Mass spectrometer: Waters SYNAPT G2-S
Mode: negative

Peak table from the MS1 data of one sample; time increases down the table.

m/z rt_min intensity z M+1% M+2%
844.504 9.80 1.1e3 - - -
463.289 9.80 1.1e3 - - -
952.532 9.80 8.8e2 - - -
818.575 9.80 8.6e2 - - -
548.299 9.80 8.4e2 - - -
794.505 9.80 8.0e2 - - -
525.304 9.80 5.5e2 - - -
613.444 9.82 3.3e3 1 37 -
337.058 9.82 3.2e3 - - -
554.323 9.82 2.3e3 - - -
163.034 9.82 1.9e3 - - -
793.412 9.82 1.9e3 1 48 -
664.345 9.82 1.5e3 - - -
891.467 9.82 7.8e2 - - -
924.497 9.82 6.7e2 - - -
862.507 9.82 6.7e2 - - -
819.522 9.82 5.8e2 - - -
851.453 9.82 5.6e2 - - -
818.525 9.82 5.5e2 - - -
847.531 9.82 5.1e2 - - -
710.358 9.82 4.8e2 - - -
979.498 9.82 4.8e2 - - -
271.227 9.83 3.5e3 - - -
395.247 9.83 2.9e3 1 19 -
321.210 9.83 2.2e3 - - -
395.153 9.83 1.8e3 - - -
269.212 9.83 1.6e3 - - -
1080.819 9.83 1.3e3 1 68 -
584.320 9.83 1.2e3 - - -
822.414 9.83 1.0e3 - - -
1052.789 9.83 9.7e2 - - -
423.251 9.83 9.6e2 - - -
503.245 9.83 8.8e2 - - -
901.504 9.83 7.8e2 - - -
872.543 9.83 6.3e2 - - -
900.524 9.83 5.1e2 - - -
423.287 9.85 2.0e3 - - -
725.385 9.85 1.9e3 1 43 -
783.521 9.85 1.4e3 - - -
605.222 9.85 1.1e3 - - -
99.926 9.85 1.0e3 - - -
312.132 9.85 1.0e3 - - -
435.145 9.85 9.4e2 - - -
795.425 9.85 7.5e2 - - -
876.568 9.85 7.1e2 - - -
762.532 9.85 5.7e2 - - -
469.307 9.85 5.7e2 - - -
902.517 9.87 2.4e3 1 55 30
921.497 9.87 7.3e2 - - -
491.319 9.87 7.0e2 - - -
579.291 9.87 6.9e2 - - -
953.530 9.87 6.3e2 - - -
608.425 9.87 5.7e2 - - -
723.371 9.88 4.3e3 1 42 -
533.291 9.88 3.5e3 - - -
926.510 9.88 1.5e3 - - -
487.261 9.88 1.0e3 - - -
948.514 9.88 9.1e2 - - -
843.517 9.88 6.6e2 - - -
997.433 9.88 5.9e2 - - -
602.218 9.91 3.3e3 - - -
611.229 9.91 1.6e3 - - -
439.273 9.91 1.4e3 - - -
565.229 9.91 8.9e2 - - -
850.442 9.91 8.2e2 - - -
899.572 9.91 7.9e2 - - -
743.392 9.91 5.3e2 - - -
539.334 9.93 2.0e3 - - -
481.298 9.93 1.8e3 - - -
922.490 9.93 9.7e2 1 75 -
536.372 9.93 6.8e2 - - -
509.327 9.93 6.5e2 - - -
848.529 9.93 5.9e2 - - -
571.286 9.93 4.5e2 - - -
662.275 9.95 2.8e3 - - -
552.329 9.95 1.9e3 - - -
305.248 9.95 1.5e3 - - -
337.239 9.95 1.4e3 - - -
915.502 9.95 1.2e3 1 71 -
483.299 9.95 1.1e3 - - -
492.310 9.95 1.1e3 - - -
656.340 9.95 6.8e2 - - -
898.570 9.95 6.5e2 - - -
628.197 9.97 4.6e3 - - -
462.297 9.97 1.7e3 - - -
317.212 9.97 1.3e3 - - -
508.303 9.97 8.5e2 - - -
966.525 9.97 7.1e2 - - -
790.500 9.97 6.4e2 - - -
909.487 9.97 5.7e2 - - -
871.558 9.97 5.4e2 - - -
746.563 9.97 5.1e2 - - -
928.524 9.97 5.1e2 - - -
1168.872 9.97 5.1e2 - - -
606.225 9.97 4.5e2 - - -
739.512 9.98 1.6e3 - - -
523.312 9.98 9.8e2 - - -
391.225 9.98 9.1e2 - - -
869.509 9.98 6.5e2 - - -
650.366 9.98 5.4e2 - - -
381.230 9.98 5.0e2 - - -
838.557 10.00 4.4e3 1 43 -
960.634 10.00 3.6e3 - - -
411.214 10.00 3.0e3 - - -
800.544 10.00 2.7e3 - - -
874.486 10.00 2.5e3 1 54 -
325.217 10.00 2.5e3 - - -
281.227 10.00 2.3e3 - - -
907.538 10.00 1.2e3 - - -
865.502 10.00 1.2e3 - - -
926.524 10.00 9.8e2 - - -
841.506 10.00 9.8e2 - - -
537.318 10.00 7.5e2 - - -
983.529 10.00 6.3e2 - - -
522.319 10.00 6.3e2 - - -
927.504 10.00 5.4e2 - - -
945.493 10.00 5.1e2 - - -
818.489 10.00 5.0e2 - - -
626.218 10.02 2.0e3 - - -
814.561 10.02 2.0e3 - - -
497.288 10.02 1.4e3 - - -
981.516 10.02 1.3e3 - - -
782.501 10.02 1.2e3 - - -
902.548 10.02 5.8e2 - - -
844.519 10.02 5.1e2 - - -
951.542 10.03 1.6e3 - - -
897.490 10.03 1.5e3 1 69 58
849.431 10.03 9.7e2 - - -
895.542 10.03 7.5e2 - - -
817.511 10.03 6.1e2 - - -
832.596 10.05 2.1e3 - - -
614.342 10.05 1.8e3 - - -
489.277 10.05 1.7e3 1 32 -
602.213 10.05 8.7e2 - - -
924.509 10.05 6.5e2 - - -
750.388 10.05 6.3e2 - - -
878.503 10.05 6.1e2 - - -
772.575 10.05 5.4e2 - - -
794.411 10.05 5.1e2 - - -
925.502 10.07 1.9e3 - - -
365.234 10.07 1.1e3 - - -
479.256 10.07 9.0e2 - - -
279.163 10.07 6.6e2 - - -
745.554 10.07 5.7e2 - - -
821.443 10.07 5.6e2 - - -
451.319 10.07 5.1e2 - - -
590.345 10.10 4.5e3 1 36 -
301.217 10.10 4.0e3 - - -
530.323 10.10 2.6e3 - - -
523.313 10.10 1.4e3 - - -
808.507 10.10 9.0e2 - - -
419.153 10.10 8.2e2 - - -
640.345 10.11 1.8e3 1 37 -
613.335 10.11 1.6e3 - - -
624.224 10.11 1.2e3 - - -
554.313 10.11 1.1e3 - - -
861.439 10.11 1.1e3 1 74 -
898.479 10.11 6.4e2 - - -
458.257 10.11 5.5e2 - - -
957.441 10.13 3.7e3 - - -
479.283 10.13 3.5e3 1 22 -
983.456 10.13 2.4e3 - - -
660.350 10.13 1.4e3 - - -
959.450 10.13 1.4e3 - - -
780.482 10.13 1.0e3 - - -
933.443 10.13 9.8e2 1 67 -
534.262 10.13 9.4e2 - - -
987.489 10.13 8.9e2 - - -
962.484 10.13 6.6e2 - - -
923.506 10.13 6.4e2 - - -
964.504 10.13 6.1e2 - - -
961.466 10.13 4.9e2 - - -
953.552 10.15 9.7e2 - - -
982.520 10.15 8.7e2 - - -
598.335 10.15 6.2e2 - - -
345.243 10.17 3.2e3 - - -
840.572 10.17 2.3e3 - - -
908.536 10.17 1.4e3 - - -
327.232 10.17 7.9e2 - - -
869.469 10.17 7.3e2 - - -
870.521 10.17 7.0e2 - - -
951.507 10.17 5.6e2 - - -
706.390 10.17 5.6e2 - - -
975.639 10.18 4.4e3 - - -
814.560 10.18 4.0e3 1 45 -
481.257 10.18 3.7e3 - - -
774.539 10.18 2.5e3 - - -
904.590 10.18 2.4e3 - - -
801.550 10.18 1.9e3 - - -
557.320 10.18 1.8e3 - - -
787.530 10.18 1.6e3 - - -
842.503 10.18 1.3e3 - - -
704.376 10.18 1.1e3 1 47 -
910.553 10.18 9.7e2 - - -
821.514 10.18 9.3e2 - - -
849.548 10.18 9.2e2 - - -
911.559 10.18 9.1e2 - - -
760.516 10.18 7.7e2 - - -
795.514 10.18 6.7e2 - - -
718.356 10.18 5.1e2 - - -
708.490 10.18 4.6e2 - - -
855.502 10.20 2.2e3 - - -
851.469 10.20 1.9e3 1 53 -
819.518 10.20 1.7e3 - - -
868.520 10.20 1.6e3 - - -
989.693 10.20 1.6e3 - - -
584.355 10.20 1.4e3 - - -
777.555 10.20 9.3e2 - - -
825.560 10.20 8.8e2 - - -
817.566 10.20 7.8e2 - - -
898.560 10.20 7.7e2 - - -
581.345 10.20 7.5e2 - - -
791.490 10.20 6.9e2 - - -
929.492 10.20 5.6e2 - - -
608.318 10.22 3.5e3 1 33 -
594.285 10.22 2.1e3 1 38 -
831.501 10.22 1.8e3 - - -
890.463 10.22 1.0e3 - - -
112.986 10.22 9.4e2 - - -
739.401 10.22 8.8e2 1 56 -
902.536 10.22 8.7e2 - - -
662.332 10.22 7.8e2 - - -
820.445 10.22 5.8e2 - - -
823.439 10.23 3.1e3 - - -
331.264 10.23 3.0e3 - - -
385.172 10.23 6.8e2 - - -
635.339 10.23 4.8e2 - - -
568.325 10.25 2.7e3 - - -
533.291 10.25 2.0e3 - - -
874.465 10.25 1.7e3 - - -
185.075 10.25 8.6e2 - - -
792.540 10.25 7.7e2 - - -
893.482 10.25 7.3e2 - - -
719.466 10.25 6.7e2 - - -
894.496 10.25 6.7e2 - - -
816.550 10.25 5.9e2 - - -
216.854 10.25 5.7e2 - - -
357.141 10.25 5.4e2 - - -
902.552 10.25 4.5e2 - - -
321.242 10.28 4.3e3 - - -
297.243 10.28 2.7e3 - - -
295.227 10.28 2.2e3 - - -
951.530 10.28 1.7e3 - - -
932.518 10.28 1.5e3 - - -
824.541 10.28 1.4e3 - - -
901.501 10.28 1.2e3 - - -
774.529 10.28 9.8e2 - - -
952.522 10.28 7.1e2 - - -
872.452 10.30 1.7e3 - - -
580.325 10.30 1.1e3 - - -
903.522 10.30 1.1e3 - - -
807.411 10.30 7.5e2 - - -
915.582 10.30 5.0e2 - - -
846.434 10.31 4.7e3 - - -
496.305 10.31 2.0e3 - - -
321.227 10.31 1.9e3 - - -
880.599 10.31 1.8e3 1 42 -
134.895 10.31 1.7e3 - - -
908.477 10.31 1.5e3 - - -
962.478 10.31 1.1e3 - - -
950.527 10.31 1.1e3 - - -
814.430 10.31 9.1e2 - - -
898.573 10.31 8.0e2 - - -
463.285 10.31 7.6e2 - - -
868.565 10.31 6.8e2 - - -
795.529 10.31 4.7e2 - - -
845.426 10.33 3.7e3 - - -
1025.580 10.33 3.0e3 1 51 -
933.443 10.33 2.5e3 1 71 -
481.300 10.33 2.4e3 - - -
967.536 10.33 1.9e3 - - -
576.223 10.33 1.8e3 - - -
820.516 10.33 1.6e3 1 41 -
1181.861 10.33 1.6e3 - - -
873.454 10.33 1.6e3 - - -
538.315 10.33 1.5e3 - - -
877.504 10.33 1.2e3 1 59 -
495.309 10.33 1.2e3 - - -
618.211 10.33 1.1e3 - - -
874.493 10.33 1.0e3 - - -
866.507 10.33 9.0e2 - - -
903.548 10.33 8.9e2 - - -
807.427 10.33 6.9e2 - - -
371.156 10.33 6.1e2 - - -
746.565 10.33 6.0e2 - - -
886.448 10.33 5.8e2 - - -
136.892 10.33 5.5e2 - - -
941.428 10.33 5.2e2 - - -
913.579 10.35 3.4e3 - - -
999.640 10.35 3.1e3 - - -
931.515 10.35 2.8e3 - - -
963.504 10.35 2.8e3 1 38 -
869.524 10.35 2.4e3 - - -
152.996 10.35 2.3e3 - - -
909.546 10.35 2.2e3 - - -
947.510 10.35 2.1e3 1 55 -
782.505 10.35 2.1e3 1 44 -
987.486 10.35 2.1e3 1 67 -
901.542 10.35 1.9e3 - - -
856.505 10.35 1.7e3 - - -
965.521 10.35 1.5e3 - - -
1071.586 10.35 1.5e3 1 57 -
283.264 10.35 1.5e3 - - -
490.357 10.35 1.4e3 - - -
622.229 10.35 1.4e3 - - -
981.444 10.35 1.4e3 1 64 -
1049.603 10.35 1.3e3 - - -
876.495 10.35 1.2e3 - - -
933.529 10.35 1.2e3 - - -
493.298 10.35 1.1e3 - - -
471.267 10.35 1.1e3 - - -
345.243 10.35 1.1e3 - - -
719.527 10.35 1.0e3 - - -
1167.869 10.35 1.0e3 1 105 -
907.482 10.35 1.0e3 - - -
825.544 10.35 9.0e2 - - -
544.213 10.35 8.8e2 - - -
900.569 10.35 8.2e2 - - -
762.534 10.35 7.8e2 - - -
893.425 10.35 7.5e2 - - -
491.319 10.35 7.0e2 - - -
678.362 10.35 6.9e2 - - -
813.470 10.35 6.3e2 - - -
922.488 10.35 6.1e2 - - -
859.443 10.35 5.3e2 - - -
141.924 10.35 5.2e2 - - -
961.472 10.37 1.6e3 - - -
909.479 10.37 8.7e2 1 84 -
969.548 10.37 8.5e2 - - -
955.445 10.37 8.4e2 - - -
869.425 10.37 7.3e2 - - -
825.465 10.37 7.0e2 - - -
794.397 10.37 5.0e2 - - -
283.110 10.38 2.8e3 - - -
1045.644 10.38 2.7e3 1 78 25
986.650 10.38 2.3e3 1 55 -
824.563 10.38 1.6e3 - - -
634.335 10.38 1.4e3 - - -
844.448 10.38 6.4e2 - - -
896.535 10.38 5.2e2 - - -
1067.629 10.40 1.5e3 - - -
505.272 10.40 1.3e3 - - -
960.453 10.40 1.3e3 - - -
840.573 10.40 8.1e2 - - -
819.443 10.40 6.5e2 - - -
457.251 10.40 6.2e2 - - -
594.288 10.40 5.7e2 - - -
867.557 10.40 5.7e2 - - -
968.541 10.42 1.1e3 - - -
831.447 10.42 8.3e2 - - -
967.441 10.42 7.8e2 - - -
899.524 10.42 4.7e2 - - -
524.334 10.43 3.3e3 1 37 -
871.443 10.43 1.2e3 - - -
646.204 10.43 8.2e2 - - -
507.289 10.43 7.4e2 - - -
891.463 10.43 6.4e2 - - -
969.456 10.43 5.7e2 - - -
821.425 10.46 1.4e3 - - -
793.395 10.46 1.0e3 - - -
851.458 10.46 1.0e3 - - -
594.340 10.46 7.3e2 - - -
893.497 10.46 7.1e2 - - -
888.618 10.46 6.3e2 - - -
833.430 10.46 5.7e2 - - -
896.458 10.46 4.9e2 - - -
926.517 10.48 9.9e2 - - -
960.457 10.48 9.3e2 - - -
934.533 10.48 7.1e2 - - -
878.595 10.48 6.9e2 - - -
844.467 10.48 6.2e2 - - -
634.372 10.48 5.8e2 - - -
676.346 10.48 4.6e2 - - -
395.257 10.50 2.6e3 1 21 -
800.512 10.50 1.8e3 1 50 -
877.488 10.50 1.2e3 - - -
902.499 10.50 8.8e2 - - -
910.544 10.50 7.4e2 - - -
514.284 10.50 7.0e2 - - -
790.502 10.50 6.7e2 - - -
894.464 10.50 6.5e2 - - -
919.436 10.50 6.1e2 - - -
889.466 10.50 5.7e2 - - -
347.259 10.51 2.6e3 - - -
949.524 10.51 1.8e3 - - -
840.444 10.51 1.8e3 1 54 -
900.506 10.51 9.9e2 - - -
192.083 10.51 9.8e2 - - -
538.315 10.51 8.2e2 - - -
697.354 10.51 8.0e2 - - -
907.475 10.51 6.3e2 - - -
833.597 10.51 5.8e2 - - -
896.490 10.51 5.4e2 - - -
749.572 10.53 3.4e3 1 25 -
875.473 10.53 2.2e3 1 63 -
843.520 10.53 1.3e3 - - -
555.350 10.53 8.3e2 - - -
853.576 10.53 7.3e2 - - -
624.351 10.53 7.3e2 - - -
952.544 10.53 6.9e2 - - -
